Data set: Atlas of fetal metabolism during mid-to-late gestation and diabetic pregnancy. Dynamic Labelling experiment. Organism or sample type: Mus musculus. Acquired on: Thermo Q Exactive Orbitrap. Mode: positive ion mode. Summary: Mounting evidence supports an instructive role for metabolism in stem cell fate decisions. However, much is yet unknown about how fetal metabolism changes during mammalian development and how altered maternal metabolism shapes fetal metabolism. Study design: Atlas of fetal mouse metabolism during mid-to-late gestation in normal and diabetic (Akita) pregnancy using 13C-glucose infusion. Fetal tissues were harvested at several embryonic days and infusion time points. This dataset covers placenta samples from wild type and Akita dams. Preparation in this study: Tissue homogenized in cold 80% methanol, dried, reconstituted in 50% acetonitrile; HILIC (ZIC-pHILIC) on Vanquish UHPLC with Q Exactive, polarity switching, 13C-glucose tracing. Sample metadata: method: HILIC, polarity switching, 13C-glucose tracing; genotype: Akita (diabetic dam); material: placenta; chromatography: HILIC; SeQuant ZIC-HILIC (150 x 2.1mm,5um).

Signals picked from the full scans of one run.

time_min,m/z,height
9.78,114.128,6.2e3
9.78,179.063,5.9e3
9.78,215.164,5.8e3
9.78,197.153,5.7e3
9.78,433.330,5.6e3
9.78,171.101,5.2e3
9.78,129.091,5.1e3
9.78,227.200,5.0e3
9.78,151.086,4.7e3
9.83,733.107,9.0e4
9.83,484.115,8.9e4
9.83,755.088,8.8e4
9.83,711.125,8.6e4
9.83,276.195,8.5e4
9.83,657.121,7.8e4
9.83,130.050,7.0e4
9.83,213.094,5.4e4
9.83,651.113,5.0e4
9.83,190.049,4.8e4
9.83,313.063,4.7e4
9.83,590.088,4.5e4
9.83,262.050,4.2e4
9.83,315.079,3.7e4
9.83,275.566,3.6e4
9.83,194.117,3.4e4
9.83,298.569,3.3e4
9.83,190.107,3.2e4
9.83,679.103,3.1e4
9.83,70.570,3.1e4
9.83,142.086,3.0e4
9.83,853.056,2.8e4
9.83,159.113,2.5e4
9.83,777.069,2.4e4
9.83,168.069,2.4e4
9.83,875.037,2.3e4
9.83,484.275,2.3e4
9.83,154.086,1.9e4
9.83,179.048,1.6e4
9.83,844.748,1.3e4
9.83,423.182,1.2e4
9.83,790.723,1.1e4
9.83,799.050,1.1e4
9.83,147.080,1.1e4
9.83,790.876,1.0e4
9.83,870.305,9.3e3
9.83,701.083,9.3e3
9.83,790.493,8.3e3
9.83,228.123,8.1e3
9.83,161.096,7.8e3
9.83,153.102,7.8e3
9.83,213.159,7.8e3
9.83,220.132,7.6e3
9.83,234.133,6.7e3
9.83,115.050,6.5e3
9.83,191.164,6.4e3
9.83,238.179,6.1e3
9.83,154.044,5.9e3
9.83,169.133,4.8e3
9.88,556.136,8.4e4
9.88,212.105,6.3e4
9.88,278.572,5.4e4
9.88,277.102,3.8e4
9.88,134.045,3.5e4
9.88,846.306,3.5e4
9.88,293.097,3.4e4
9.88,338.340,2.9e4
9.88,259.092,2.8e4
9.88,228.195,2.0e4
9.88,183.965,1.6e4
9.88,84.045,1.2e4
9.88,906.666,1.2e4
9.88,112.076,1.2e4
9.88,473.974,9.5e3
9.88,226.107,5.5e3
9.88,401.246,5.3e3
9.88,314.178,5.3e3
9.88,188.128,4.9e3
9.94,262.887,6.9e4
9.94,284.869,4.2e4
9.94,400.144,3.8e4
9.94,263.086,3.5e4
9.94,829.279,2.7e4
9.94,851.261,2.5e4
9.94,245.076,2.4e4
9.94,382.836,2.1e4
9.94,180.894,2.0e4
9.94,562.196,2.0e4
9.94,158.912,1.3e4
9.94,220.915,1.2e4
9.94,811.266,5.2e3
9.94,225.123,5.0e3
9.99,204.913,2.9e4
9.99,355.018,1.9e4
9.99,831.028,6.8e3
9.99,386.230,5.2e3
10.05,130.086,3.1e4
10.05,130.122,9.6e3
10.05,249.071,7.2e3
10.05,250.092,5.0e3
10.10,164.930,5.2e4
10.10,142.948,3.3e4
10.10,112.108,1.5e4
10.10,185.990,7.7e3
10.10,300.884,3.5e3
10.16,186.911,2.4e4
10.16,220.925,1.6e4
10.16,227.115,1.5e4
10.16,226.904,1.2e4
10.16,124.937,8.1e3
10.16,180.903,6.3e3
10.16,207.972,5.2e3
10.16,264.888,4.7e3
10.16,105.070,3.7e3
10.16,123.964,3.5e3
10.22,338.029,1.4e4
10.22,246.921,5.0e3
10.22,354.034,3.2e3
10.28,627.198,1.1e4
10.28,236.081,7.1e3
10.28,906.756,5.5e3
10.28,856.532,5.2e3
10.28,400.885,4.1e3
10.28,204.922,3.5e3
10.28,376.258,3.4e3
10.28,101.079,3.1e3
10.28,155.081,3.0e3
10.34,650.046,7.0e4
10.34,609.092,4.4e4
10.34,466.012,4.1e4
10.34,612.102,3.8e4
10.34,309.164,3.7e4
10.34,152.056,3.0e4
10.34,672.028,2.9e4
10.34,102.128,2.8e4
10.34,209.068,1.9e4
10.34,631.074,1.4e4
10.34,634.084,1.3e4
10.34,315.079,1.2e4
10.34,694.010,1.1e4
10.34,653.056,1.0e4
10.34,234.064,5.6e3
10.34,262.050,5.3e3
10.34,906.849,5.2e3
10.34,160.967,5.1e3
10.34,209.059,4.2e3
10.34,184.919,4.0e3
10.34,232.040,3.7e3
10.34,212.164,3.3e3
10.39,188.115,4.9e4
10.39,506.956,4.0e4
10.39,375.222,3.6e4
10.39,502.001,3.1e4
10.39,528.938,2.4e4
10.39,550.919,1.4e4
10.39,906.483,7.0e3
10.39,218.149,4.3e3
10.39,344.227,3.8e3
10.39,388.252,3.5e3
10.39,130.065,3.1e3
10.39,124.087,2.9e3
10.45,790.801,1.0e4
10.45,790.569,6.0e3
10.45,137.065,3.6e3
10.45,112.119,3.0e3
10.45,152.107,2.9e3
10.51,193.094,6.1e4
10.51,405.198,2.4e4
10.51,191.114,1.2e4
10.51,445.118,4.0e3
10.51,213.184,3.6e3
10.51,121.028,3.3e3
10.51,152.070,3.3e3
10.51,139.086,3.1e3
10.51,299.257,3.0e3
10.57,328.056,1.4e4
10.57,234.089,4.5e3
10.57,173.136,4.3e3
10.57,99.081,3.4e3
10.57,198.123,3.1e3
10.57,310.309,3.0e3
10.57,284.294,3.0e3
10.57,391.959,2.6e3
10.62,258.979,5.2e4
10.62,483.990,2.6e4
10.62,280.961,2.1e4
10.62,154.969,1.9e4
10.62,147.112,1.8e4
10.62,306.074,1.6e4
10.62,112.108,1.4e4
10.62,252.971,1.4e4
10.62,212.108,9.5e3
10.62,274.953,8.7e3
10.62,356.955,7.1e3
10.62,132.987,6.7e3
10.62,831.109,5.8e3
10.62,262.123,4.7e3
10.62,173.103,3.8e3
10.62,113.096,3.1e3
10.62,371.022,2.9e3
10.67,205.129,8.6e4
